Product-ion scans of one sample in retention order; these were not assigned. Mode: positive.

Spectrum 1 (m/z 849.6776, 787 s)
[790.6374]=15
[791.5792]=15
[791.6031]=49
[791.6150]=62
[791.6230]=78
[791.6309]=50
[849.6753]=100
[849.6877]=90

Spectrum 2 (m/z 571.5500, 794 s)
[562.9135]=15
[571.5515]=100

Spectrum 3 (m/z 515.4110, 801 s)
[86.1024]=5
[88.1134]=5
[143.0152]=10
[183.1402]=5
[329.1984]=5
[329.2061]=10
[329.2112]=10
[329.2215]=16
[457.2878]=10
[457.3059]=16
[515.4042]=100

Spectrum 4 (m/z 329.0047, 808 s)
[59.0590]=10
[98.9855]=25
[146.9196]=10
[174.9829]=15
[174.9886]=25
[174.9923]=30
[176.9847]=15
[250.9946]=20
[252.9907]=25
[252.9952]=30
[329.0042]=100

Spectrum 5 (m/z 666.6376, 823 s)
[88.1138]=5
[311.2872]=9
[311.3096]=9
[339.1610]=5
[356.3491]=5
[513.8477]=5
[562.7842]=5
[565.5461]=5
[578.9606]=5
[604.7456]=5
[608.3088]=5
[613.4631]=5
[631.5184]=5
[635.8112]=5
[646.8602]=5
[648.6187]=9
[666.6293]=100
[666.6403]=81
[666.6476]=67

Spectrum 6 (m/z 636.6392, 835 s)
[59.0644]=10
[618.5961]=10
[636.6370]=100
[636.6477]=58

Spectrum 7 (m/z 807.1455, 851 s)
[806.6370]=9
[807.0584]=6
[807.1146]=39
[807.1266]=72
[807.1427]=94
[807.1507]=100
[807.1588]=51
[807.1667]=36
[807.1788]=21
[807.2471]=6
[807.5522]=6
[807.5682]=9
[807.5883]=9
[807.6044]=15
[807.6204]=30
[807.6285]=24
[807.6365]=18
[807.6445]=27

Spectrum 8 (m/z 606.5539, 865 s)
[59.0654]=5
[571.1698]=5
[576.8092]=5
[606.5557]=100
[606.5627]=77

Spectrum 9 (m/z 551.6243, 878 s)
[59.0666]=5
[551.6207]=75
[551.6307]=100

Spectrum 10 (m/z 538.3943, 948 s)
[281.0435]=19
[283.0462]=19
[494.2785]=12
[505.0893]=19
[505.1020]=19
[505.1083]=25
[521.1263]=25
[538.3871]=69
[538.3970]=100

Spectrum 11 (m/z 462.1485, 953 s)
[341.0099]=13
[341.0177]=22
[429.0789]=26
[429.0906]=35
[445.1120]=74
[445.1180]=83
[445.1240]=100
[445.1359]=30
[462.1497]=61

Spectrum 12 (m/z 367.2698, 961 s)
[88.1081]=59
[88.1134]=94
[88.1174]=41
[89.1123]=11
[89.1149]=47
[89.1176]=53
[273.0507]=11
[367.2653]=100
[367.2734]=53

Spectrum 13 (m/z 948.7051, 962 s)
[948.6690]=22
[948.6821]=39
[948.6951]=48
[948.7039]=61
[948.7125]=100
[948.7386]=79
[948.8475]=35
[948.8561]=31
[948.8692]=61
[948.8779]=61
[948.8866]=74
[948.8953]=91
[948.9084]=66
[948.9171]=48
[948.9432]=26

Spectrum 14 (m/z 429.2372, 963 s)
[59.0611]=20
[59.0665]=15
[429.2374]=100
[429.2433]=35

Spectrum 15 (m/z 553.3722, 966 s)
[413.2570]=10
[536.4648]=15
[553.3674]=100
[553.3741]=60

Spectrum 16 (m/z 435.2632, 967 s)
[132.9839]=9
[179.0242]=14
[301.1329]=9
[377.1182]=9
[377.1786]=14
[435.2622]=45
[435.2682]=100

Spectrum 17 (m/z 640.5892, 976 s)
[623.5088]=16
[640.5905]=100
[640.5976]=77

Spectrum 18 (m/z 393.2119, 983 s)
[149.0197]=10
[150.0234]=15
[150.0286]=15
[167.0311]=10
[228.9809]=10
[281.1551]=10
[363.1849]=10
[393.2085]=100
[393.2141]=75

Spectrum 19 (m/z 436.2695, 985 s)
[180.0255]=19
[271.9727]=19
[377.1071]=26
[377.1290]=26
[391.2718]=19
[436.2649]=76
[436.2708]=100

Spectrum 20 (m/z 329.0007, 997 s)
[98.9851]=28
[174.9861]=17
[176.9898]=22
[250.9961]=22
[252.9922]=28
[328.9982]=61
[329.0033]=100

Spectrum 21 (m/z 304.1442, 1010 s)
[111.1171]=60
[113.0587]=60
[199.1687]=100
[287.2166]=53
[287.2214]=60
[304.1487]=47

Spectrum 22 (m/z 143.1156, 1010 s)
[55.9712]=5
[59.0688]=11
[84.0826]=17
[101.1067]=17
[143.1120]=39
[143.1187]=100

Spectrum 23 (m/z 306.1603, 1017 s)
[59.0665]=5
[59.0730]=5
[177.0974]=5
[193.1317]=5
[220.9056]=9
[289.1237]=9
[306.1606]=100

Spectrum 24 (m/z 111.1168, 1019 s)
[55.0543]=32
[55.0595]=32
[56.0536]=32
[68.0508]=100
[69.0710]=32
[70.0668]=65
[77.0433]=32
[82.9321]=32
[83.0621]=100
[83.0866]=32
[111.1202]=65

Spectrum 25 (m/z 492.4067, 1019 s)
[59.0644]=14
[102.1292]=100
[102.1321]=65
[391.2916]=14
[409.2201]=14
[483.8493]=14
[492.4055]=86
[492.4117]=86

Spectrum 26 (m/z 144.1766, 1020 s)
[56.0544]=9
[59.0609]=37
[60.0466]=37
[102.0890]=73
[144.1751]=100
[144.1785]=73

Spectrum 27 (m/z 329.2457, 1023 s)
[98.9825]=29
[98.9867]=29
[174.9902]=50
[176.9845]=22
[250.9943]=29
[252.9860]=22
[252.9949]=36
[253.0017]=36
[329.2423]=100
[329.2474]=43

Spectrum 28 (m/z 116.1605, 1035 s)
[58.0695]=2
[72.0808]=6
[74.0992]=100

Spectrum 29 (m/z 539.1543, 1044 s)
[281.0506]=16
[457.1552]=16
[506.1031]=22
[522.1400]=22
[539.1551]=100

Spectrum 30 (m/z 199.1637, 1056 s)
[98.9728]=23
[111.1157]=55
[157.0948]=23
[157.9744]=55
[158.0099]=100
[158.0170]=85
[199.1611]=47
[199.1650]=62

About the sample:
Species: Homo sapiens
Study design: Plasma lipidomics of women with cervical intraepithelial neoplasia grades 1 and 2/3, cervical cancer, and healthy controls. The study asks how plasma lipids change along progression from normal to precancer to cancer.
Preparation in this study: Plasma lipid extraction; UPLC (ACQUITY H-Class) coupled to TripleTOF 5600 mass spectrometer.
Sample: material: plasma; clinical group: healthy control
Project: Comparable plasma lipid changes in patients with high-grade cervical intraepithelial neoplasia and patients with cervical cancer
